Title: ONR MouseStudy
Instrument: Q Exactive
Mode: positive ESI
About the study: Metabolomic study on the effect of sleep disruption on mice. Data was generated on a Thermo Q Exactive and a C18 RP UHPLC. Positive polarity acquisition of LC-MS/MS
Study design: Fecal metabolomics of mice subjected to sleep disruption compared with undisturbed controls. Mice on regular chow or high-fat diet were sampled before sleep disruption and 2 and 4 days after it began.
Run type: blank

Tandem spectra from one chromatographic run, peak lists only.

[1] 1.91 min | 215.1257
84.9598 335
141.0381 29
148.9779 109
157.0260 250
158.9277 201
164.9824 55
172.9884 32
176.9381 249
192.9484 69
194.9480 35
204.9331 195
215.1255 999

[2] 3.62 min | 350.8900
71.0654 54
81.9264 64
90.9767 999
137.0891 64
158.8027 66
282.9034 115
334.1040 280

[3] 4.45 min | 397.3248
80.9479 69
90.9770 43
379.3139 999
380.3161 377
397.3252 470

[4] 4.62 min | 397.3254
80.9480 44
90.9766 48
267.1225 127
379.3144 999
380.3160 336
397.3264 285

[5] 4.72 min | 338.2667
80.9480 136
82.9451 54
136.8639 25
142.1214 25
166.0293 28
170.0219 30
214.9174 31
232.9284 39
338.2663 999

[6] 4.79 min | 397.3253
379.3140 999
380.3174 264
397.3244 226

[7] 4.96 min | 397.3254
379.3141 999
380.3168 345
397.3246 269

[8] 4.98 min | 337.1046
80.9480 128
82.9452 24
90.9766 51
91.9274 29
140.0678 23
166.8996 21
245.1827 20
337.1043 999

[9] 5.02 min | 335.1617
69.0454 149
80.9481 132
84.1127 70
90.9771 286
128.8908 72
135.1040 66
167.0314 84
335.1617 999

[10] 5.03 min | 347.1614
53.0611 22
64.9780 26
80.9480 384
82.9450 38
90.9765 207
137.8307 26
155.0390 37
329.2935 33
347.1613 999

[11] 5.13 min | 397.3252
379.3140 999
380.3167 323
397.3247 183

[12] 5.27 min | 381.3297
69.0451 9
90.9766 52
129.0478 178
130.0473 10
131.0271 29
145.0430 224
347.2870 13
363.3190 68
364.3218 26
365.2993 45
381.3298 999

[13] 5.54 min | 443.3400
73.0288 91
80.9480 25
82.9450 17
90.9769 71
162.9070 36
184.8889 112
214.8253 17
309.2537 17
359.0250 22
443.3419 999

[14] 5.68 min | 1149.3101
73.0471 420
91.0574 999
167.0554 245
223.0626 273
225.0425 317
281.0496 60
285.0089 456
286.0096 94
299.0610 696
300.0616 118
301.0579 102
355.0698 769
356.0726 297
357.0659 175
359.0287 410
360.0284 170
371.1016 59
429.0906 211

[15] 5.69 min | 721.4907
59.0316 63
59.0497 57
61.0109 140
73.0470 336
75.0264 170
77.0420 284
91.0574 773
91.9274 49
93.0368 207
105.0730 371
115.0932 45
129.1090 65
133.1044 239
147.1200 999
165.1310 58
217.1987 279
231.2145 118
447.3466 50

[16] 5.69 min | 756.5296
91.0572 74
171.0141 72
197.0114 106
213.0067 204
214.9859 258
229.0015 867
230.0014 69
232.9968 79
239.1151 60
267.0889 118
281.1042 98
283.0842 104
297.0995 89
307.2115 191
433.2988 999
434.2995 316
456.7034 52
732.2454 60

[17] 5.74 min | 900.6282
91.0575 154
147.1198 233
213.0077 155
214.9861 155
229.0015 556
230.0027 59
240.9840 75
247.0125 81
254.9618 125
254.9993 122
267.0893 72
270.9941 48
281.1043 47
325.0779 81
339.0933 56
433.2986 999
434.3025 288
509.2998 57

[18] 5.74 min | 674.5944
153.0032 152
155.0195 122
171.0140 999
172.0143 89
407.3011 260
408.3024 86
639.5563 157
640.5606 104

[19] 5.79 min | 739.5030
147.1204 96
171.0142 121
197.0116 92
198.9911 80
213.0065 182
214.9857 247
229.0014 686
230.0012 90
230.9813 86
239.1129 80
247.0117 113
267.0894 134
281.1055 183
283.0848 117
297.0996 80
307.2110 214
433.2987 999
434.3004 340

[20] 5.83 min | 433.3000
89.0599 101
92.0916 76
98.9604 75
182.9107 78
197.0135 77
213.0066 363
214.9863 331
229.0013 999
230.0027 136
247.0115 171
281.1064 123
433.2996 463

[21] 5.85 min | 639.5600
74.0966 40
153.0033 154
155.0193 177
171.0139 999
172.0143 47
309.3261 111
310.3079 250
311.3126 51
327.3368 111
407.2993 96

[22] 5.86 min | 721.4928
59.0318 64
61.0109 61
73.0470 181
75.0265 73
77.0420 149
83.0858 78
91.0574 639
93.0367 129
105.0731 212
119.0887 84
129.1092 100
133.1043 175
147.1200 999
148.1223 66
161.1361 65
217.1981 276
231.2141 71

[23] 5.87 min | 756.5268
147.1204 58
171.0145 58
197.0110 126
213.0069 193
214.9859 177
229.0011 754
230.0008 59
232.9961 46
247.0131 108
254.9610 41
267.0901 174
281.1066 62
283.0830 42
297.0996 59
299.0810 59
307.2116 177
433.2985 999
434.3008 328

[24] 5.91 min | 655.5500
91.9270 54
95.0856 83
153.0033 180
155.0192 172
171.0141 999
172.0141 72
407.2998 232
408.3053 108

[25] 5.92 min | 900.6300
91.0574 130
91.9265 47
147.1199 156
213.0069 185
214.9857 237
229.0016 591
240.9835 100
247.0123 51
254.9626 151
254.9993 101
256.9782 52
267.0895 128
281.1050 148
283.0856 52
325.0766 144
409.1707 100
433.2984 999
434.3000 313

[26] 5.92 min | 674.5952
91.9274 59
153.0030 125
155.0189 112
171.0140 999
172.0141 69
407.3017 190
408.3031 79
639.5567 137
640.5588 72

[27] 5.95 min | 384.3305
60.8877 15
92.0525 141
115.9644 65
161.9686 20
312.7036 22
384.3294 999

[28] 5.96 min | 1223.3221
73.0471 355
91.0575 999
167.0553 205
223.0636 207
225.0430 143
285.0090 265
286.0090 156
299.0611 402
300.0609 127
301.0580 117
355.0702 477
356.0710 249
357.0673 198
359.0291 339
360.0294 129
361.0277 68
371.1010 113
429.0875 70

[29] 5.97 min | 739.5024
171.0141 114
197.0118 128
198.9908 84
213.0062 224
214.9859 235
229.0014 758
230.0009 107
232.9963 92
239.1126 94
247.0116 168
254.9621 87
267.0903 121
281.1047 134
283.0841 135
299.0784 102
307.2117 175
433.2982 999
434.2998 317

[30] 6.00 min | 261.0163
128.9841 40
136.0870 42
152.9850 131
170.9951 233
176.0002 340
194.0111 999
195.0147 111
238.0011 258

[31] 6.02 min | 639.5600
57.0705 40
89.0600 40
153.0036 130
155.0196 134
171.0141 999
172.0129 54
309.3263 52
310.3086 294
311.3125 50
327.3368 41
407.3022 139
639.5528 55

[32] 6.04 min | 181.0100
98.9613 85
114.9563 43
116.9719 999
125.9722 54
139.9879 856
140.9959 176
148.9618 67
164.0819 63
171.9779 43

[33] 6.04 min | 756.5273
91.0576 129
147.1201 43
171.0140 52
213.0070 119
214.9861 158
229.0015 397
247.0112 44
254.9635 42
267.0901 61
281.1038 112
283.0834 50
297.0989 46
307.2114 146
352.3186 41
433.2979 999
434.3008 348

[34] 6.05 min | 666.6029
153.0037 183
155.0190 223
171.0140 999
172.0141 58
391.3054 186
392.3079 42

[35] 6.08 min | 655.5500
81.0703 87
95.0858 43
153.0031 186
155.0188 187
171.0141 999
172.0137 114
407.3000 202

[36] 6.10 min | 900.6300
91.0574 149
147.1201 192
197.0124 121
213.0065 105
214.9863 174
217.1994 59
229.0015 539
247.0121 99
254.9618 129
267.0896 129
283.0847 64
297.0997 117
307.2117 54
325.0777 60
433.2984 999
434.3010 284
509.2982 94
579.3777 61

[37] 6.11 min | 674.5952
153.0034 159
155.0190 169
171.0142 999
172.0137 48
407.3014 213
408.3020 50
639.5603 100
640.5628 42

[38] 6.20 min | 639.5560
57.0703 40
59.0497 47
91.9277 51
153.0035 153
155.0193 153
171.0140 999
172.0135 67
309.3263 199
310.3086 458
311.3138 72
327.3358 44
407.3007 138
639.5513 44

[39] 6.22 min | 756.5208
73.0471 198
91.0574 354
197.0126 97
213.0069 205
214.9861 199
229.0013 537
247.0123 103
267.0897 105
281.1065 114
285.0090 215
299.0584 174
307.2115 103
355.0703 321
356.0699 99
359.0288 119
371.1024 129
433.2988 999
434.3000 328

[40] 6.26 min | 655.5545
91.9279 41
95.0853 72
153.0039 162
155.0197 193
171.0140 999
172.0139 105
407.3027 194

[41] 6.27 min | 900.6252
91.0575 154
147.1201 233
197.0112 115
213.0069 156
214.9851 225
229.0015 663
230.0025 123
240.9830 131
247.0110 67
254.9624 160
254.9989 133
267.0896 109
281.1052 122
325.0775 160
339.0928 61
409.1740 63
433.2985 999
434.3022 211

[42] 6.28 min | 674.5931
153.0036 145
155.0189 188
171.0141 999
172.0146 89
407.2997 204
639.5539 102

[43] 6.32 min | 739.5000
171.0137 147
197.0119 111
198.9906 93
213.0070 270
214.9860 398
229.0015 999
230.0014 140
232.9956 105
247.0118 179
255.0005 94
267.0893 163
281.1051 159
283.0842 137
297.1005 103
299.0788 108
307.2119 144
433.2984 739
434.2996 275

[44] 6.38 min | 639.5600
57.0704 42
153.0030 185
155.0192 177
171.0141 999
172.0146 62
309.3271 50
310.3090 216
327.3356 46
407.3011 188
408.3036 50
639.5575 45

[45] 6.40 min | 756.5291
91.0575 91
147.1196 46
171.0137 46
213.0067 73
214.9861 187
229.0009 577
232.9958 53
247.0112 52
267.0887 71
281.1047 70
297.0976 62
307.2119 190
433.2986 999
434.3026 350
495.2866 43
702.7740 47

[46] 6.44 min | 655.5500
81.0701 43
95.0853 59
153.0033 140
155.0192 220
171.0141 999
172.0141 108
407.3015 205
408.3019 63

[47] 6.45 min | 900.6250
91.0575 185
147.1198 233
197.0115 67
213.0064 194
214.9857 248
217.1986 66
229.0013 706
247.0121 120
254.9639 65
267.0895 76
268.9775 66
281.1056 199
297.1015 66
325.0756 96
339.0929 74
433.2985 999
434.3012 363
509.2952 73

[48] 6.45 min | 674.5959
153.0033 127
155.0190 84
171.0140 999
407.2998 185
639.5565 104
640.5591 76

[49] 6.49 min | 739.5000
59.0497 99
171.0142 134
197.0112 143
213.0066 295
214.9861 390
229.0015 999
230.0021 119
232.9968 109
239.1130 86
247.0110 152
254.9628 111
267.0893 203
281.1052 171
283.0842 146
297.1007 122
307.2108 218
433.2983 951
434.3007 241

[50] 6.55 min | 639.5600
91.9285 46
153.0040 133
155.0189 153
171.0140 999
172.0146 106
309.3240 43
310.3080 224
407.2994 131
639.5525 104

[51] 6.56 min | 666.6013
153.0037 177
155.0192 228
163.1114 50
171.0140 999
172.0140 45
177.1269 68
219.1757 54
391.3087 141

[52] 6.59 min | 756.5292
91.9273 89
147.1206 67
197.0117 91
202.2274 51
213.0061 107
214.9862 230
229.0016 657
239.1129 70
247.0112 85
267.0905 98
281.1051 113
307.2107 105
409.1731 56
433.2976 999
434.2998 259
471.0601 53
724.9087 60
750.7734 65

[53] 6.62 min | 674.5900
153.0032 221
155.0189 65
171.0139 999
172.0151 60
407.3007 176
639.5512 118
640.5577 54

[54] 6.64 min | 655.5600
81.0701 42
95.0158 42
153.0036 193
155.0190 220
171.0141 999
172.0138 57
407.2997 269
408.3007 70
414.9919 41
470.9850 45

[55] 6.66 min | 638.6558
69.0704 40
74.0966 562
153.0032 50
155.0186 88
171.0140 999
282.2787 76
299.3033 46
309.3252 184
310.3099 365
311.3147 82
327.3361 156
334.9277 45
407.3010 178
593.5872 54

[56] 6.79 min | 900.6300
55.0658 73
63.0367 76
64.0487 66
140.0372 91
147.1198 315
164.0054 79
192.0768 87
213.0060 88
229.0020 589
254.9620 101
339.0927 103
344.3551 88
433.2975 999
434.3019 188

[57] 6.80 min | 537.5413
281.2946 358
282.2779 999
283.2824 222
299.3047 229
537.5352 41

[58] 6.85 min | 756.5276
91.9273 70
197.0120 56
213.0058 78
214.9859 218
229.0010 509
247.0138 50
281.1046 100
307.2112 188
325.0767 63
433.2980 999
434.2993 234
688.3773 57

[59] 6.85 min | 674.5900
153.0034 140
155.0193 75
171.0138 999
407.3012 201
503.4150 42
639.5573 81

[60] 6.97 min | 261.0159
152.9843 136
170.9955 143
176.0004 365
194.0109 999
195.0148 102
238.0008 217

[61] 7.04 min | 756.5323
91.0574 43
91.9265 52
147.1202 51
171.0145 65
198.9915 48
213.0069 249
214.9858 181
229.0011 617
230.0019 45
247.0110 57
267.0909 137
281.1057 55
283.0848 49
307.2112 164
308.2119 45
433.2982 999
434.2988 300
535.0323 43

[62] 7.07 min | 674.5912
91.9274 74
153.0033 84
155.0192 55
171.0141 999
172.0155 58
407.3022 213
408.3017 80
427.2992 57
459.2151 45
639.5531 185
640.5560 49

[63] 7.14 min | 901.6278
91.0571 208
147.1199 152
213.0060 157
214.9859 159
217.1988 61
229.0014 594
230.0020 65
240.9835 77
247.0108 172
254.9618 161
254.9990 64
281.1041 64
325.0763 70
339.0926 62
423.1867 77
433.2978 999
434.3001 365
435.2991 190

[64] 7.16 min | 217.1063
80.9481 133
116.9725 45
133.9302 281
134.0713 68
135.0660 72
135.9267 277
148.0867 129
151.9408 559
153.9367 522
174.1025 60
174.9578 53
175.0980 420
176.0807 109
176.1184 170
176.9530 61
177.0770 47
194.0109 44
217.1052 999

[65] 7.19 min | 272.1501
64.9777 28
124.0869 68
148.0869 82
149.0708 27
190.0981 25
230.1402 547
231.1232 287
231.1434 54
232.0695 214
272.1504 999

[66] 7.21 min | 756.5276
125.0964 73
197.0114 130
198.9914 82
213.0069 244
214.9862 343
227.1281 104
229.0010 877
230.0022 97
232.9969 73
247.0129 128
267.0877 94
279.7263 75
281.1053 213
297.1005 91
307.2126 120
433.2988 999
434.3008 310
483.3677 93

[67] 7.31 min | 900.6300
73.0472 66
91.0572 235
147.1198 229
213.0070 98
214.9860 237
229.0011 752
230.0026 77
247.0125 67
254.9625 187
254.9996 82
267.0890 168
268.9785 76
281.1049 86
283.0840 174
325.0783 176
339.0929 97
433.2984 999
434.3001 280

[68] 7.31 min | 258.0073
87.9771 999
90.9767 67
104.0083 715
105.0039 80
107.0604 76
147.0145 165
190.0201 203

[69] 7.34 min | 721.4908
61.0109 68
73.0471 205
75.0263 97
77.0420 178
79.0212 75
83.0857 79
91.0575 730
93.0367 202
105.0731 301
129.1096 114
133.1045 186
147.1200 999
148.1222 82
161.1356 72
165.1306 71
217.1988 268
231.2140 97

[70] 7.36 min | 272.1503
124.0870 58
135.0031 23
148.0870 44
149.0711 70
162.9975 42
190.0976 25
230.1402 529
231.1239 291
231.1432 70
232.0691 171
232.1273 24
272.1502 999

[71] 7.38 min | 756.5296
91.0575 64
197.0109 65
198.9914 54
213.0072 74
214.9859 193
229.0016 655
232.9967 69
239.1146 45
247.0123 43
267.0894 64
281.1064 58
283.0841 66
297.0983 47
299.0598 58
307.2115 169
325.0761 62
433.2983 999
434.2994 330

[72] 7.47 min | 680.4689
57.0704 127
64.9781 81
68.9073 55
100.9776 53
121.8595 61
132.9453 62
195.7871 71
233.8402 58
317.6920 68
383.1411 335
439.2032 464
495.2653 999
496.2709 345
551.3290 306
607.3914 343
664.4594 100

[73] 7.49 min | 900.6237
91.0576 184
147.1202 259
213.0063 161
214.9862 215
229.0014 687
232.9947 74
247.0129 102
254.9999 163
256.9792 98
267.0895 182
281.1060 83
283.0838 63
299.0770 71
325.0795 95
409.1696 77
433.2991 999
434.3008 304
509.2964 98

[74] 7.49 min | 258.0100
80.9482 82
87.9771 999
90.9766 69
104.0083 743
105.0036 107
147.0140 181
148.0090 54
190.0198 178
